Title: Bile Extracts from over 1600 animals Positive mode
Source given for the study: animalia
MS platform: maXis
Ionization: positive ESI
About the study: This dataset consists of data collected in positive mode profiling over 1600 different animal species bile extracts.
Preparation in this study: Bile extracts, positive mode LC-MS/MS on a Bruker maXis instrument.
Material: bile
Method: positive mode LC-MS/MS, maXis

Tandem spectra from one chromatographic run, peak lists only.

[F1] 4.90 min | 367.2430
367.244=100
365.217=31
349.265=10
335.242=7
334.242=8
316.234=22
308.232=10
288.247=8
264.147=8
232.145=13
196.142=24
173.140=9
173.101=7
131.088=7

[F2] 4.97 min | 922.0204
922.014=100
810.345=6
578.284=11
577.281=24
577.097=9
552.223=7
389.221=14
389.186=6
377.241=6
367.247=12
295.102=6
292.090=8
155.088=6
104.106=6

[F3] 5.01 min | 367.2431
367.241=100
365.228=18
365.127=3
337.201=3
196.144=3
185.136=4
181.086=3
156.073=6
155.076=3
131.087=3
123.076=3
121.060=3
110.069=6
109.064=3

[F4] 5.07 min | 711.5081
577.273=3
393.266=3
387.217=5
379.217=3
373.190=3
369.258=4
369.233=3
368.249=30
368.182=3
367.242=100
367.162=13
366.231=5
365.226=18
365.146=3

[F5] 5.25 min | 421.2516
421.250=56
419.245=16
419.203=12
390.272=14
387.224=10
251.201=11
199.116=13
196.124=9
171.119=7
146.980=9
138.038=8
137.043=100
114.061=7
97.061=9

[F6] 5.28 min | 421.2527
421.247=48
419.241=17
419.166=6
390.265=10
310.273=10
271.160=7
248.139=6
205.197=5
160.118=7
146.984=6
138.054=12
137.044=100
133.065=8
95.091=6

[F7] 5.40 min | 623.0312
623.032=100
558.018=40
541.006=14
540.005=99
477.985=41
475.991=31
457.978=7
455.985=25
415.968=11
413.975=21
393.970=26
351.961=11
331.951=16
289.942=15

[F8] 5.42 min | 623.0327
623.032=100
558.016=31
541.005=12
540.006=100
477.988=44
475.993=27
457.981=9
455.985=23
415.971=18
413.976=15
393.968=28
351.961=11
331.953=15
289.940=9

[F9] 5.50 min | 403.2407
403.239=100
401.189=9
283.060=7
257.064=6
247.079=7
224.929=6
211.098=6
194.107=6
193.079=8
187.150=9
181.131=6
173.105=6
154.079=6
147.117=8

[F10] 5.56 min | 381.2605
379.225=100
349.268=34
329.148=31
319.167=33
289.095=31
254.111=33
249.107=33
220.118=35
216.178=36
206.123=31
189.124=34
183.125=34
135.115=33
109.096=42

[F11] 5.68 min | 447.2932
447.292=8
445.256=14
417.222=4
415.276=5
408.181=5
381.254=35
299.180=4
161.127=5
148.036=4
138.043=8
137.043=100
135.114=6
112.046=4
110.032=5

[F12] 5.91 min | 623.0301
623.032=93
558.017=33
541.011=16
540.004=100
477.989=41
475.994=29
457.982=9
455.988=20
415.966=14
413.977=13
393.970=22
351.954=11
331.952=13
289.945=8

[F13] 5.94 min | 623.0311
623.033=100
558.015=35
541.009=14
540.002=97
477.991=44
475.992=28
457.978=8
455.984=25
415.972=18
413.977=13
393.969=25
351.961=11
331.952=12
289.942=9

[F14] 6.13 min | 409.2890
409.286=100
407.282=8
407.223=6
335.181=5
334.167=5
265.115=5
258.215=7
195.890=12
133.100=6
117.070=5

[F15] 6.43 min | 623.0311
623.027=91
558.015=36
541.011=12
540.007=100
477.984=42
475.991=25
455.986=23
415.973=18
413.972=18
393.970=26
353.958=8
351.958=13
331.949=11
289.939=8

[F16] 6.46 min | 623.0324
623.033=100
558.018=35
541.007=15
540.007=100
477.991=53
475.994=26
455.988=27
415.970=19
413.976=15
395.968=10
393.970=26
351.960=12
331.955=14
329.955=8

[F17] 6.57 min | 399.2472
399.250=100
397.297=13
397.253=18
305.215=9
184.071=13
147.122=9
117.060=10

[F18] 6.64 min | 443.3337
443.331=100
360.231=3
334.211=3
311.296=3
266.029=3
203.075=3
165.055=3
146.993=3
136.080=5

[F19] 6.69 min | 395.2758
395.273=100
309.206=6
249.103=5

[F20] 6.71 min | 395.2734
395.274=100
261.177=5
214.185=8
184.064=7
171.116=5
119.085=5

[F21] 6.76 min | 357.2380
357.239=12
355.280=100
355.177=4
307.224=4
236.150=4
205.123=4
197.097=6
187.141=5
145.100=4
135.050=4
134.094=5
121.054=4
117.065=4

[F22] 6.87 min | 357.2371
355.276=100
355.225=9
176.142=8
163.146=6
147.116=8
143.071=5
131.085=5
120.093=6
119.087=12
119.052=6
111.116=7
106.078=5
102.049=6
96.090=7

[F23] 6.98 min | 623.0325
623.032=88
558.017=31
541.013=10
540.008=100
477.987=36
475.996=23
455.986=20
415.971=12
413.978=11
393.969=22
351.952=6
331.951=12
307.226=6
291.946=7

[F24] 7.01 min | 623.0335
623.032=100
558.018=34
541.013=13
540.003=90
477.983=43
475.990=22
457.988=7
455.988=22
415.962=12
413.976=19
393.973=23
351.961=9
331.950=10
307.218=8

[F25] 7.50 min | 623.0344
623.032=100
558.017=37
541.013=16
540.003=91
478.983=11
477.990=49
475.989=33
455.986=29
415.970=14
413.977=18
393.969=23
331.954=14
290.921=10
287.946=10

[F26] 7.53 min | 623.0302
623.026=100
558.016=39
541.009=14
540.005=86
477.986=37
475.991=33
457.980=12
455.985=24
455.953=10
415.965=14
413.973=15
393.966=31
373.966=8
331.951=10

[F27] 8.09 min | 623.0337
623.028=68
558.023=30
541.007=12
540.008=100
477.989=51
475.993=32
455.987=25
415.967=20
413.978=22
393.971=28
373.968=9
351.964=9
331.943=10
289.943=11

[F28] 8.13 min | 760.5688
758.463=5
362.925=5
352.881=8
336.917=7
323.121=5
294.857=5
226.947=24
216.914=6
200.949=11
185.076=11
184.073=100
174.954=4
158.965=6
105.015=5

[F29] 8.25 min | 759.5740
452.307=5
421.238=5
404.917=4
392.299=4
391.276=10
310.840=5
227.950=4
226.945=12
226.895=4
216.943=12
216.921=11
200.940=5
185.078=8
184.073=100

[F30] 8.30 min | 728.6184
725.440=8
393.269=11
392.284=35
391.278=100
391.191=7
389.307=10
388.250=10
361.207=9
320.865=9
279.156=11
226.948=9
200.963=9
184.072=60
159.119=7

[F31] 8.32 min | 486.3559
486.353=100
375.239=9
375.207=10
374.231=36
283.247=3
262.100=12
244.092=4
244.071=4
216.996=3
212.997=4

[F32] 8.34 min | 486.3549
486.352=100
375.219=17
374.228=79
374.079=4
263.120=5
262.103=17
244.088=5
228.255=4
228.222=4
226.952=4
226.928=4
195.042=4
104.010=4

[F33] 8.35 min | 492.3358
492.335=100
399.830=6
380.213=25
379.210=96
379.098=7
347.177=9
319.119=6
276.941=7
267.075=14
172.864=7
159.968=8
140.075=7

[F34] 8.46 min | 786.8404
653.445=5
446.912=10
446.782=6
378.913=15
310.929=19
245.991=6
244.980=13
242.946=15
226.952=7
200.948=23
185.073=5
184.072=100
174.954=6
135.002=7

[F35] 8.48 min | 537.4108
537.410=100
311.265=2
284.290=3
274.248=3
256.268=2
256.161=4
255.158=10
200.953=9
177.163=2
135.000=2

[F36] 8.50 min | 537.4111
537.413=100
284.311=6
283.256=7
265.263=4
256.265=10
256.160=4
255.153=16
255.109=4
252.877=4
226.951=6
200.951=29
197.118=6
158.961=6
136.005=3

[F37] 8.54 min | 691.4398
691.438=82
688.450=9
632.428=10
631.419=12
579.300=8
269.102=17
251.091=36
233.078=9
226.949=24
223.092=8
216.921=24
200.952=13
184.071=100
158.961=14

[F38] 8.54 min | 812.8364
810.523=4
441.285=4
404.901=5
404.848=4
336.923=6
270.974=5
226.951=11
207.999=8
200.951=22
185.069=8
184.072=100
176.063=3
158.960=7
124.998=3

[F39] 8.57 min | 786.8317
446.896=5
378.907=14
320.859=7
310.928=14
244.976=11
242.935=15
226.951=12
200.949=26
185.077=8
184.072=100
174.952=19
158.962=7
146.981=8
134.999=6

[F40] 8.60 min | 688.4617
686.491=12
686.453=20
685.433=15
628.469=20
628.414=12
516.334=16
308.154=13
269.090=23
251.087=38
233.087=15
226.951=16
205.076=13
200.948=18
184.072=100

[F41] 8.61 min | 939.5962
939.596=100
661.417=1

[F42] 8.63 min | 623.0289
623.033=91
558.020=55
557.974=21
540.005=100
477.990=48
475.992=31
455.978=18
415.975=22
393.972=17
393.936=15
351.964=18
331.947=28
289.941=13
226.949=37

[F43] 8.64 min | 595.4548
595.451=100
593.366=2
340.362=5
320.869=2
314.198=2
313.330=2
313.198=10
312.323=9
311.300=4
283.266=3
255.150=4
252.877=5
200.947=6
184.883=5

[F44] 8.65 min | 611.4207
611.423=25
472.897=4
404.911=6
362.925=4
362.856=5
354.955=4
336.925=26
320.869=4
270.984=8
226.953=8
201.948=6
200.950=100
158.948=6
135.003=6

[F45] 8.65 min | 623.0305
623.031=100
558.019=29
541.004=12
540.006=85
477.987=34
475.991=17
455.985=19
415.970=17
413.983=13
393.971=15
351.958=11
331.947=10
226.949=17
216.921=18

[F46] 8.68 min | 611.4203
611.422=16
609.424=4
404.888=4
336.920=19
283.263=7
270.977=6
226.953=14
202.935=3
201.956=13
200.951=100
200.843=3
174.952=3
161.072=4
132.958=4

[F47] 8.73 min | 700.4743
700.478=100
640.452=20
528.331=13
416.196=7
362.850=8
360.322=7
320.146=29
302.141=9
294.858=8
274.146=11
256.141=9
226.950=83
200.951=17
158.960=17

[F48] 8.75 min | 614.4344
614.433=100
558.375=6
503.315=23
503.271=7
502.313=47
428.229=5
390.188=22
390.165=16
316.125=6
236.230=7
226.943=6
216.922=20
158.963=11
134.997=6

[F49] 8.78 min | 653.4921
653.495=100
651.448=4
371.237=7
320.865=3
310.930=4
283.266=3
244.974=5
242.832=3
226.956=4
216.919=5
200.950=12
174.953=6
174.921=4
158.970=4

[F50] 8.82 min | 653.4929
653.496=100
651.514=5
378.918=4
371.236=9
369.205=4
270.953=4
252.880=5
244.977=5
243.937=4
242.931=5
226.950=11
216.929=3
200.950=5
158.957=3

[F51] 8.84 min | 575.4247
575.430=100
573.513=4
533.396=3
460.819=3
313.263=3
296.190=4
296.161=4
295.187=21
253.139=5
251.031=3
237.148=4
200.950=14
158.964=5
135.000=6

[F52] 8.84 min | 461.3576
461.358=100
459.366=5
226.948=11
200.949=14
184.878=6
179.104=12
158.963=6
135.003=5
128.933=7

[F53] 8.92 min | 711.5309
652.444=15
420.813=16
368.884=14
336.918=31
310.923=20
300.903=15
244.977=20
243.947=31
232.913=17
232.895=14
226.946=38
200.952=100
174.952=20
158.963=37

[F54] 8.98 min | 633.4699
633.472=100
631.506=8
591.418=6
354.231=9
353.231=15
294.872=6
226.948=81
226.912=12
226.876=9
218.922=6
216.930=6
200.954=21
184.887=9
158.965=43

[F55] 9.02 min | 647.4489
647.452=100
537.338=6
536.325=11
535.321=36
461.246=5
423.208=6
423.178=7
310.834=6
242.862=5
226.945=5
216.921=9
213.080=8
200.945=4
158.963=6

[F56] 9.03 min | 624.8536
623.032=21
622.961=5
622.033=100
558.016=7
541.012=3
539.997=15
477.986=8
455.989=5
413.965=4
393.966=5
226.951=7
216.921=14
200.959=3
158.966=4

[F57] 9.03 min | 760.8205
422.889=10
420.897=9
352.899=31
352.866=8
352.793=9
294.931=8
228.948=7
227.958=8
226.951=100
218.925=30
216.924=24
200.951=24
184.069=37
158.963=30

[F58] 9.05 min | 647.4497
647.447=100
589.440=6
537.333=9
536.327=12
535.317=31
535.260=12
310.923=8
259.932=6
226.953=10
216.914=7
213.074=15
200.948=11
190.929=6
158.965=9

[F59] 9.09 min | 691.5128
691.511=100
412.271=4
411.274=13
336.928=3
336.898=4
226.951=33
226.905=4
218.919=5
216.921=23
216.890=6
200.950=14
158.961=14
135.007=5
102.097=3

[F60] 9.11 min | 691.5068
691.507=100
411.262=6
411.212=4
370.263=4
352.891=11
321.097=4
294.923=5
226.950=47
218.917=9
217.923=4
216.922=43
200.952=21
184.067=5
158.964=21

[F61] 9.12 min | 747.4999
747.492=71
744.533=23
687.491=16
575.361=14
336.920=38
270.971=14
269.097=49
269.057=14
251.088=42
233.078=13
226.950=34
205.085=19
200.951=100
135.006=23

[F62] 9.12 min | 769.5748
769.582=54
627.520=7
504.870=6
430.908=14
362.923=17
294.935=10
294.855=8
270.981=6
232.905=6
226.951=100
226.908=11
216.919=10
200.952=26
158.960=18

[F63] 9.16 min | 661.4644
661.463=100
658.508=8
601.442=26
550.346=6
549.336=21
489.315=16
437.215=7
377.193=10
226.074=9
225.074=61
207.064=14
197.077=7
179.069=9
161.057=7

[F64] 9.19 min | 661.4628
661.464=100
659.502=12
658.498=16
602.444=6
601.439=19
550.342=6
549.338=18
546.375=6
489.313=13
377.188=9
226.078=11
225.073=61
207.064=9
179.069=7

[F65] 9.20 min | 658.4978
658.500=82
656.488=13
602.447=7
601.442=22
549.338=24
547.371=7
546.369=19
544.362=7
489.318=12
434.245=9
377.188=8
243.086=8
225.074=100
207.063=16

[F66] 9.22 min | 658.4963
658.500=81
656.490=15
656.445=9
601.442=20
549.342=24
547.381=13
546.374=25
489.312=17
434.248=9
377.194=9
226.077=10
225.073=100
207.065=15
197.078=10

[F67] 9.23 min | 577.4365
575.428=85
575.218=24
464.310=24
463.303=41
295.186=100
271.191=58
265.178=22
207.178=31
197.023=18
164.920=23
158.962=45
135.001=26

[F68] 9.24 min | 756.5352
756.538=100
697.511=8
696.513=15
644.417=16
585.390=8
584.380=11
472.279=7
352.892=7
321.145=7
320.148=48
302.139=7
256.132=8
226.952=14
216.927=8

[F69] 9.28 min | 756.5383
756.541=100
697.507=7
696.515=21
644.369=7
584.393=8
515.293=7
321.154=7
320.146=39
292.148=10
274.149=7
226.949=31
216.921=13
200.949=9
158.961=9

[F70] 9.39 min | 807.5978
807.593=100
515.872=6
410.856=7
404.916=10
270.978=12
265.975=6
232.909=6
226.954=25
218.923=7
216.922=22
200.949=20
184.060=6
158.966=11
135.006=8

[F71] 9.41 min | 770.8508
532.841=4
496.825=6
430.917=8
366.895=4
362.924=18
360.845=4
294.940=5
242.932=6
228.967=4
227.951=6
226.949=100
200.949=10
184.064=5
158.965=22

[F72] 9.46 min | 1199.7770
1199.780=100
1197.776=3
563.219=1
219.177=1

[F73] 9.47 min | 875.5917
875.592=100
873.630=29
872.637=36
872.576=22
816.564=8
815.564=17
812.614=17
703.433=8
324.115=9
323.109=46
305.095=21
287.093=8
277.092=12
259.090=10

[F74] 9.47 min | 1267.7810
1203.795=4
1202.792=10
1202.745=8
1202.510=5
1201.785=39
1201.673=6
1200.777=84
1200.503=4
1200.319=3
1199.781=100
1199.600=10
1199.534=8
1199.452=4
226.963=6

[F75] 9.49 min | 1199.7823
1199.781=100
669.507=1
620.300=2
520.815=1
427.046=1
394.855=1
243.919=1
226.953=3
216.915=1
158.941=1

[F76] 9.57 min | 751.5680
751.568=100
709.521=1
709.388=1
613.472=1
470.306=2
469.314=4
352.902=1
336.900=1
242.939=1
226.953=5
218.920=1
216.921=4
200.951=2
158.962=1

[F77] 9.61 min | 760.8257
758.587=6
757.529=6
430.872=6
420.886=16
352.906=22
294.938=10
284.837=6
270.976=7
227.947=5
226.951=100
218.922=16
216.923=61
200.949=27
158.967=19

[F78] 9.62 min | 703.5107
703.511=100
592.377=11
591.383=37
591.287=4
479.259=8
462.289=3
430.914=4
362.917=5
322.158=5
304.152=3
294.940=4
227.952=5
226.948=67
158.960=19

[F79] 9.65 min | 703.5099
703.511=100
593.385=2
592.387=9
591.383=23
480.268=2
479.259=6
461.248=2
362.919=3
322.163=2
294.939=3
227.946=2
226.949=40
200.956=3
158.963=10

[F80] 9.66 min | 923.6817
923.676=100
448.917=12
378.914=11
362.914=14
352.903=8
336.917=15
310.922=9
243.943=13
226.949=59
226.917=13
218.908=9
216.910=13
200.950=12
158.964=9

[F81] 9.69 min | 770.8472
704.502=5
703.496=10
430.917=11
404.915=5
362.931=18
336.917=5
326.905=3
294.928=3
226.950=100
216.924=4
200.946=9
162.025=3
158.964=25
135.001=3

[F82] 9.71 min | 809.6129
809.614=100
540.901=1
530.865=1
528.366=1
527.345=3
420.885=2
410.853=2
336.924=5
270.965=2
226.951=3
216.930=2
200.952=10
158.961=2
135.000=2

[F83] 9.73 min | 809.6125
809.612=100
807.528=1
528.360=1
527.353=2
404.914=2
352.899=2
336.933=3
311.295=1
270.969=1
226.949=5
218.917=1
216.916=3
200.951=8
184.073=1

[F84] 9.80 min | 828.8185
559.518=6
489.881=10
430.890=9
420.888=16
362.922=15
352.892=23
352.801=6
294.913=7
284.904=9
226.951=100
218.921=15
216.921=39
200.956=14
158.964=26

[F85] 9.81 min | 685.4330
685.433=100
226.951=1

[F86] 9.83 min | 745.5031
686.437=10
685.444=26
472.897=6
404.916=5
338.966=5
336.923=34
270.974=24
269.988=8
226.951=19
200.947=100
184.076=5
160.036=5
158.964=8
135.005=12

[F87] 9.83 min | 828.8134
430.924=11
420.888=13
352.898=23
352.873=14
336.922=12
284.909=13
270.967=8
226.950=100
218.921=19
216.913=37
200.944=18
166.100=9
165.106=13
158.960=27

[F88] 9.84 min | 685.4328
685.432=100
615.491=1

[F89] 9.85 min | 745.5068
685.434=19
540.881=8
474.953=10
472.891=7
362.917=8
337.924=8
336.928=50
336.869=9
270.973=42
268.935=8
226.952=40
200.951=100
158.961=16
134.999=30

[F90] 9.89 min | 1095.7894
1095.799=62
685.427=6
488.876=6
486.916=7
437.192=8
430.907=21
420.877=15
362.929=26
352.874=7
336.928=8
294.940=18
226.949=100
216.926=11
158.967=27

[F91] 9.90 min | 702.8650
641.496=2
430.904=3
362.923=15
294.936=3
276.970=2
270.979=2
228.959=3
227.940=2
226.950=100
216.924=2
200.951=3
167.008=2
158.965=17
158.933=2
